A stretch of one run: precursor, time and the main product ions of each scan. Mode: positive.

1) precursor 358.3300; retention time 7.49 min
# m/z (Th)	Abund (%)
105.029	100.00
106.034	5.27
163.071	23.75
245.103	5.20
257.165	5.34
305.232	46.80
306.231	11.47
321.215	18.12
323.241	39.40
324.238	14.73
339.220	33.03
340.221	6.92
341.250	52.54
342.251	26.37

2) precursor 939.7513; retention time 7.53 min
# m/z (Th)	Abund (%)
250.127	1.18
339.218	1.52
357.230	10.28
358.233	3.71
375.236	5.96
636.363	1.33
637.475	1.34
639.486	100.00
639.654	1.53
640.038	1.19
640.489	35.89
641.485	8.17
642.505	1.44
643.476	1.36

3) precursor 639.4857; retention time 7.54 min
# m/z (Th)	Abund (%)
321.205	2.31
337.102	100.00
338.105	25.12
339.107	3.47
339.220	24.45
340.220	5.02
357.229	49.24
358.230	8.69
359.234	2.24
359.265	6.74
375.239	28.30
376.241	8.50
637.356	4.18
639.483	10.69

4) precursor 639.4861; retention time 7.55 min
# m/z (Th)	Abund (%)
262.243	3.11
337.102	100.00
338.104	6.87
339.103	4.14
339.215	14.18
339.376	3.35
340.221	3.42
357.228	22.69
359.276	3.31
365.136	4.32
375.236	17.53
376.243	6.77
637.352	6.62
639.496	5.87

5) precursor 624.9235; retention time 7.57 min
# m/z (Th)	Abund (%)
117.088	24.85
133.082	15.97
157.122	12.60
175.131	30.10
205.106	10.01
233.173	17.52
321.240	18.64
323.254	100.00
324.254	18.64
337.106	20.02
339.195	10.96
397.247	10.35
595.838	9.92
622.479	10.53

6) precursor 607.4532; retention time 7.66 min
# m/z (Th)	Abund (%)
139.071	2.14
191.109	2.17
280.225	2.17
337.102	8.24
337.232	41.70
338.111	3.58
338.231	10.69
355.229	6.27
356.234	2.39
357.228	2.60
358.236	2.48
465.319	2.12
605.382	4.44
607.454	100.00

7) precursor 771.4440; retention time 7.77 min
# m/z (Th)	Abund (%)
133.082	5.11
184.071	5.08
318.200	3.80
321.241	4.21
334.205	3.97
337.102	100.00
338.106	29.64
338.190	3.60
343.220	4.04
374.227	3.46
457.326	16.48
458.332	5.95
459.337	3.56
585.904	3.80

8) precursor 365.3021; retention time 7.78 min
# m/z (Th)	Abund (%)
93.065	7.89
105.028	7.23
107.080	6.74
109.098	6.00
123.041	100.00
123.093	7.89
124.039	10.11
128.959	5.92
151.068	6.24
163.071	10.19
191.063	6.16
243.093	6.74
295.162	6.57
348.274	5.75

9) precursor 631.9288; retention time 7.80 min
# m/z (Th)	Abund (%)
117.082	8.87
149.057	5.76
150.059	3.24
175.132	6.68
219.117	4.39
233.169	10.21
234.169	4.16
313.192	3.37
319.216	4.19
321.234	3.93
333.243	4.34
337.103	100.00
365.129	5.55
371.206	3.49

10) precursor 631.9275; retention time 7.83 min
# m/z (Th)	Abund (%)
115.072	7.90
117.086	16.81
158.104	5.44
175.129	19.27
234.177	10.50
321.238	5.89
333.237	6.26
337.102	100.00
337.167	8.17
338.102	5.48
365.133	10.64
375.194	5.34
481.328	5.52
519.349	5.71

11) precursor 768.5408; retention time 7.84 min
# m/z (Th)	Abund (%)
115.072	12.11
117.085	24.38
133.083	13.32
175.138	18.13
185.131	7.86
197.133	8.74
337.100	100.00
338.104	11.63
365.128	12.59
449.289	7.86
457.332	14.36
648.502	7.94
654.393	10.75
766.496	12.43

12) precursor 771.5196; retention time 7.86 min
# m/z (Th)	Abund (%)
115.070	8.86
175.129	17.14
184.068	7.70
195.090	6.12
209.139	6.47
233.170	14.05
235.156	5.60
325.215	6.53
337.103	100.00
338.101	20.35
338.259	6.06
341.177	6.06
595.323	9.97
768.565	7.58

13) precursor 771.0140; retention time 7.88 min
# m/z (Th)	Abund (%)
89.056	8.74
108.078	9.08
157.120	11.32
163.092	8.66
170.126	8.91
175.130	9.49
233.169	20.57
337.103	100.00
338.100	19.65
447.214	8.16
491.022	12.90
737.483	8.16
769.386	9.99
771.004	9.16

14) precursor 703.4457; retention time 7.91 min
# m/z (Th)	Abund (%)
133.084	6.09
163.072	18.62
175.129	6.65
184.066	5.38
229.152	33.50
243.107	6.24
272.136	5.83
337.099	17.10
365.133	100.00
366.124	7.15
389.257	8.73
391.320	6.70
471.391	6.65
556.447	7.56

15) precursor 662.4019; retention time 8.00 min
# m/z (Th)	Abund (%)
103.036	2.15
175.130	2.03
293.180	2.05
299.176	1.95
335.248	1.99
337.100	100.00
338.106	17.79
339.109	4.86
348.285	16.04
349.232	2.16
349.262	3.55
349.291	4.70
372.269	1.79
607.374	1.81

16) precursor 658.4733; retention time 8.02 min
# m/z (Th)	Abund (%)
115.071	21.66
159.137	13.05
233.170	15.77
251.184	13.13
259.205	13.64
277.217	26.93
295.224	21.23
327.246	38.28
335.252	16.63
337.105	100.00
337.199	14.58
338.104	13.98
348.283	48.51
656.397	12.96

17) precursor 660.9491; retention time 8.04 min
# m/z (Th)	Abund (%)
99.075	10.74
115.072	9.56
117.088	8.81
157.116	6.49
175.132	7.17
233.174	6.46
277.213	6.73
295.222	6.49
327.247	8.31
337.103	100.00
338.108	7.43
348.285	13.35
365.132	8.92
658.472	7.37

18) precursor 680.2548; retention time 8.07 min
# m/z (Th)	Abund (%)
337.103	48.46
338.107	9.38
339.110	1.62
365.087	1.38
365.134	100.00
366.137	19.24
367.140	4.82

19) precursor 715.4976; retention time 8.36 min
# m/z (Th)	Abund (%)
86.094	11.25
116.067	26.39
119.147	11.93
120.077	37.16
233.160	26.95
261.159	25.42
263.136	61.57
264.143	40.16
322.266	13.00
337.101	31.52
340.285	15.14
399.218	11.16
435.356	100.00
436.362	26.78

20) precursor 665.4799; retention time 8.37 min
# m/z (Th)	Abund (%)
117.086	31.52
157.116	24.05
175.127	32.42
188.098	11.86
233.172	13.18
269.185	12.44
291.218	14.76
337.101	100.00
338.102	15.09
349.203	21.40
353.080	35.74
365.135	41.28
603.387	14.43
663.480	16.00

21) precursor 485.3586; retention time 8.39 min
# m/z (Th)	Abund (%)
84.074	3.21
166.087	3.24
177.160	3.31
232.191	3.84
244.097	3.44
254.180	3.14
321.273	14.43
322.281	3.88
337.109	3.47
349.201	4.48
365.129	4.24
438.349	3.14
483.381	44.36
485.357	100.00

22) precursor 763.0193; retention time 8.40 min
# m/z (Th)	Abund (%)
117.088	23.65
175.130	24.71
186.121	18.07
209.100	13.55
233.173	32.86
262.194	13.28
273.185	13.90
337.093	28.61
365.213	14.79
407.298	17.80
485.358	100.00
486.361	14.97
690.463	15.59
763.014	27.37

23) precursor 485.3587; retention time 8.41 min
# m/z (Th)	Abund (%)
166.093	6.58
167.090	8.73
178.170	5.58
235.139	7.08
243.129	7.08
259.111	7.15
321.282	12.02
337.097	16.74
338.106	6.87
365.193	5.44
482.356	16.46
483.297	15.23
483.378	52.34
485.358	100.00

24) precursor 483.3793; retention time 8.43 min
# m/z (Th)	Abund (%)
140.062	3.90
155.099	4.76
162.130	4.31
165.087	15.06
166.089	6.53
169.104	5.31
180.890	3.59
221.132	3.67
321.268	5.85
337.107	14.51
340.032	3.59
454.356	4.45
481.366	8.62
483.382	100.00

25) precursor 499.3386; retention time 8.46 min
# m/z (Th)	Abund (%)
155.013	3.33
192.077	3.74
216.109	2.96
243.020	4.22
325.208	4.18
337.210	3.70
372.217	3.96
373.226	2.89
458.328	3.41
483.341	3.07
483.376	3.81
485.372	2.92
497.361	4.11
499.336	100.00

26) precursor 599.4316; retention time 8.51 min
# m/z (Th)	Abund (%)
152.005	12.00
159.094	7.01
279.227	9.52
283.114	5.20
303.215	11.53
304.217	5.13
319.189	20.58
321.224	29.86
337.203	100.00
338.208	20.89
339.195	7.34
339.236	17.30
355.213	27.32
356.222	5.50

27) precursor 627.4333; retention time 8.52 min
# m/z (Th)	Abund (%)
115.076	6.91
157.118	8.67
207.077	7.42
247.236	7.59
297.272	6.39
325.208	100.00
326.212	28.15
327.220	7.42
335.213	6.51
337.105	8.56
345.234	10.73
349.209	21.46
624.470	8.33
625.416	6.51

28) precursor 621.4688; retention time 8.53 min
# m/z (Th)	Abund (%)
121.102	0.91
133.083	1.03
147.010	1.01
307.218	4.98
308.225	2.16
321.225	1.14
323.224	1.10
337.105	4.36
337.233	45.61
338.237	8.47
339.234	1.63
619.352	1.58
619.440	1.51
621.469	100.00

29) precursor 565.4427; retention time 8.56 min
# m/z (Th)	Abund (%)
111.110	5.82
236.245	8.02
251.123	7.79
293.213	16.27
294.210	7.20
295.226	12.60
321.225	6.05
332.256	6.56
337.103	9.72
432.254	10.27
478.399	7.33
562.481	9.21
563.379	9.26
565.444	100.00

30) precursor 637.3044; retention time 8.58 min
# m/z (Th)	Abund (%)
239.049	8.72
295.105	9.14
321.204	7.96
325.209	13.29
337.021	36.79
337.102	32.45
338.104	9.48
365.132	8.42
393.088	37.55
525.177	58.06
581.240	100.00
582.240	27.76
583.249	11.00
637.302	41.63

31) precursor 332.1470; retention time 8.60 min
# m/z (Th)	Abund (%)
77.035	1.66
92.053	1.18
93.067	1.72
95.041	1.22
105.029	75.05
105.072	2.15
106.033	8.27
107.033	1.36
149.055	100.00
149.114	1.23
150.059	10.21
151.053	1.32
248.115	1.04
330.203	1.04

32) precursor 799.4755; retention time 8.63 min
# m/z (Th)	Abund (%)
133.082	3.23
184.069	11.46
337.102	21.58
338.106	4.56
434.318	2.31
435.258	2.01
483.375	5.20
484.375	4.22
485.358	100.00
486.361	24.08
487.359	2.44
531.432	2.05
538.524	3.15
795.532	3.99

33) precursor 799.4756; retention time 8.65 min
# m/z (Th)	Abund (%)
117.087	7.32
133.083	7.12
147.098	9.83
184.071	20.25
337.103	77.44
338.102	8.75
481.363	9.29
483.376	8.06
484.378	5.50
485.357	100.00
485.413	5.99
486.368	39.26
487.377	10.32
538.511	5.40

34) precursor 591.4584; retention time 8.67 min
# m/z (Th)	Abund (%)
119.079	1.93
147.099	1.76
173.127	1.74
215.113	1.97
293.204	20.70
294.214	6.10
295.246	2.55
321.238	17.52
322.238	3.29
329.214	2.12
337.101	5.33
365.146	3.39
389.256	2.40
591.459	100.00

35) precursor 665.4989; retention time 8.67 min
# m/z (Th)	Abund (%)
117.087	19.80
157.120	13.40
159.135	12.19
175.132	26.12
176.134	9.59
186.120	11.27
233.170	48.44
291.218	20.34
301.237	10.89
337.104	100.00
351.120	10.28
353.078	27.27
365.131	24.15
447.296	25.83

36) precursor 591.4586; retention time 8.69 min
# m/z (Th)	Abund (%)
81.057	1.30
89.054	1.17
161.131	1.26
164.915	1.64
293.208	20.01
294.213	6.08
321.238	12.72
322.238	3.50
337.102	3.83
389.243	1.88
409.237	1.14
505.334	1.16
523.291	1.18
591.459	100.00

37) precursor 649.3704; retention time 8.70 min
# m/z (Th)	Abund (%)
335.254	19.42
336.257	3.63
337.103	100.00
338.107	15.99
339.108	1.03

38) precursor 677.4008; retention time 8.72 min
# m/z (Th)	Abund (%)
243.098	1.38
335.253	3.06
336.261	1.00
337.103	21.72
338.101	3.52
365.133	100.00
366.136	18.01
367.138	2.10

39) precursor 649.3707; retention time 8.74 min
# m/z (Th)	Abund (%)
335.253	18.76
336.257	3.60
337.102	100.00
338.106	16.82
339.110	1.68

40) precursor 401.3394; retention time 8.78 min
# m/z (Th)	Abund (%)
81.063	1.50
83.081	1.38
109.060	4.22
121.061	1.97
133.097	1.68
137.056	100.00
138.059	9.86
149.096	5.61
151.072	4.74
162.062	3.03
163.069	7.19
177.087	23.93
191.105	10.77
399.304	2.91

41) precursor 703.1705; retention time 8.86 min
# m/z (Th)	Abund (%)
157.120	6.28
163.069	12.56
175.129	8.17
233.172	9.12
291.206	3.99
337.105	10.53
349.258	4.07
363.284	100.00
364.288	39.65
365.135	56.45
365.299	44.87
366.304	17.32
389.756	4.02
699.471	8.09

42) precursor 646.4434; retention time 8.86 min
# m/z (Th)	Abund (%)
117.085	7.10
149.056	11.89
175.130	7.93
233.172	12.00
279.235	8.46
301.209	13.16
333.239	12.70
337.102	100.00
337.234	63.72
338.105	10.28
338.238	10.06
365.131	13.35
643.439	14.01
644.753	6.27

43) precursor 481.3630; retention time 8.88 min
# m/z (Th)	Abund (%)
95.081	9.05
109.108	7.39
140.063	8.59
151.068	8.50
206.066	8.86
225.039	7.57
300.151	9.60
307.220	8.86
322.238	10.80
337.100	26.49
365.307	13.76
437.286	9.60
479.334	17.91
481.364	100.00

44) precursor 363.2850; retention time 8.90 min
# m/z (Th)	Abund (%)
77.034	6.56
105.029	100.00
106.033	32.64
108.035	5.44
120.979	6.41
133.057	7.15
148.042	6.26
149.009	5.74
150.017	5.66
163.072	35.03
164.074	20.94
275.156	5.89
361.266	5.89
363.283	5.22

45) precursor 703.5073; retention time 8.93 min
# m/z (Th)	Abund (%)
103.072	4.75
133.081	5.76
157.119	11.97
163.076	21.02
175.133	9.55
233.173	5.55
291.214	4.18
337.100	3.85
363.283	5.49
365.134	100.00
366.133	5.01
439.272	4.48
505.342	4.39
679.458	4.99

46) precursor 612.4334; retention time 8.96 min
# m/z (Th)	Abund (%)
99.075	14.04
117.086	22.40
157.113	22.24
175.131	25.49
211.038	11.24
224.128	12.27
233.173	17.00
279.232	14.11
327.224	100.00
328.230	32.01
337.106	41.82
505.340	15.15
609.480	35.77
610.484	21.29

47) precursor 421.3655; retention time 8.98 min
# m/z (Th)	Abund (%)
111.037	5.52
123.040	100.00
124.035	5.08
134.982	22.72
137.046	5.86
151.059	5.19
162.980	11.77
164.079	5.91
172.144	5.64
180.985	34.33
191.100	12.72
192.110	7.59
201.108	4.97
419.336	6.20

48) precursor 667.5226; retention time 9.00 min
# m/z (Th)	Abund (%)
117.086	13.35
133.081	7.50
177.108	8.13
193.114	6.59
323.195	8.37
327.225	100.00
328.232	11.57
337.102	24.44
365.131	18.10
385.272	6.68
664.445	6.82
665.454	12.01
665.490	11.08
665.551	7.89

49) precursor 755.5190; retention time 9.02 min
# m/z (Th)	Abund (%)
115.073	26.54
117.086	26.64
133.081	25.83
157.119	68.65
175.129	100.00
177.107	31.98
186.115	19.40
233.174	45.31
273.182	31.27
291.215	24.67
302.200	24.57
337.102	40.58
365.141	20.73
389.251	21.72

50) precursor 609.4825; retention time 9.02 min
# m/z (Th)	Abund (%)
154.020	6.21
186.137	7.93
247.213	6.16
293.136	5.89
327.224	100.00
328.227	25.54
337.117	10.34
357.173	5.68
459.347	6.48
606.088	5.68
606.395	5.62
607.417	8.47
607.454	12.43
609.489	11.94

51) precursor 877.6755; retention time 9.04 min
# m/z (Th)	Abund (%)
133.083	5.28
146.978	5.18
147.095	5.31
175.128	5.28
177.102	3.65
184.065	5.44
205.144	4.12
216.115	3.56
239.128	3.56
249.169	4.03
563.419	4.34
609.451	3.65
875.067	3.84
877.671	100.00

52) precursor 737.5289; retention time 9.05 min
# m/z (Th)	Abund (%)
101.102	20.19
117.086	31.57
133.083	29.20
157.119	21.14
175.131	100.00
221.135	13.46
233.168	24.17
291.218	16.87
331.246	15.64
337.103	27.29
341.227	14.12
349.250	20.76
430.307	12.51
723.485	18.68

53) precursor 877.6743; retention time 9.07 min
# m/z (Th)	Abund (%)
147.110	3.95
169.024	3.78
177.107	6.20
184.073	9.31
304.834	3.85
441.331	5.73
454.355	4.79
455.349	19.80
534.392	4.08
671.641	6.27
817.622	5.43
874.580	9.21
875.568	4.75
877.676	100.00

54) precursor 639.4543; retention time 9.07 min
# m/z (Th)	Abund (%)
148.004	9.09
152.003	8.45
157.118	8.82
249.174	8.14
327.230	7.08
337.103	96.63
341.203	100.00
342.209	20.45
343.220	92.43
344.220	14.79
363.133	10.30
365.132	7.34
637.463	12.68
639.455	23.03

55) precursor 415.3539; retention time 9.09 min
# m/z (Th)	Abund (%)
95.079	2.76
108.048	2.16
123.076	11.32
135.075	2.94
149.096	1.67
151.072	100.00
152.075	9.80
159.077	1.69
165.084	4.67
177.087	9.45
178.088	2.59
190.092	3.57
191.104	32.15
205.122	5.61

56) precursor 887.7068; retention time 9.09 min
# m/z (Th)	Abund (%)
103.065	3.83
157.115	2.07
157.130	2.29
339.224	2.03
410.405	2.19
454.336	40.50
455.348	100.00
456.346	28.00
457.351	4.43
525.334	2.35
608.351	2.67
766.609	2.21
884.682	3.37
885.696	2.79

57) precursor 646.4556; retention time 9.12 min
# m/z (Th)	Abund (%)
108.082	4.01
117.088	10.07
149.058	11.20
157.121	6.93
175.131	5.47
177.110	4.17
233.172	7.62
315.120	5.63
337.101	100.00
371.261	3.19
385.201	4.24
389.252	5.18
451.244	3.31
643.453	4.46

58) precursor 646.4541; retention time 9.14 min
# m/z (Th)	Abund (%)
117.091	5.54
135.096	6.07
149.056	19.27
173.113	3.17
175.130	12.71
233.176	2.97
291.218	4.29
315.115	3.28
337.101	100.00
340.116	3.22
349.862	3.75
367.270	3.04
371.223	3.35
382.719	4.89

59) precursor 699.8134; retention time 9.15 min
# m/z (Th)	Abund (%)
117.089	12.29
133.080	6.32
157.119	8.13
163.073	8.87
175.127	17.35
177.109	14.83
233.170	16.44
235.153	6.14
291.183	5.69
291.204	6.28
337.103	100.00
338.105	32.35
385.232	9.36
567.333	5.86

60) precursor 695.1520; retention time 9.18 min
# m/z (Th)	Abund (%)
115.071	26.46
117.086	82.18
133.082	12.55
175.128	48.29
177.110	16.00
233.183	23.35
337.103	100.00
365.132	14.42
381.109	20.92
463.287	13.65
522.328	14.34
563.362	18.09
651.431	15.38
693.556	14.55

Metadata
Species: Mus musculus
Mass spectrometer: maXis
Strain: C57BL/6NHsd
Material: feces
Study: Letrozole Treated Mice Fecal Metabolome
Accession: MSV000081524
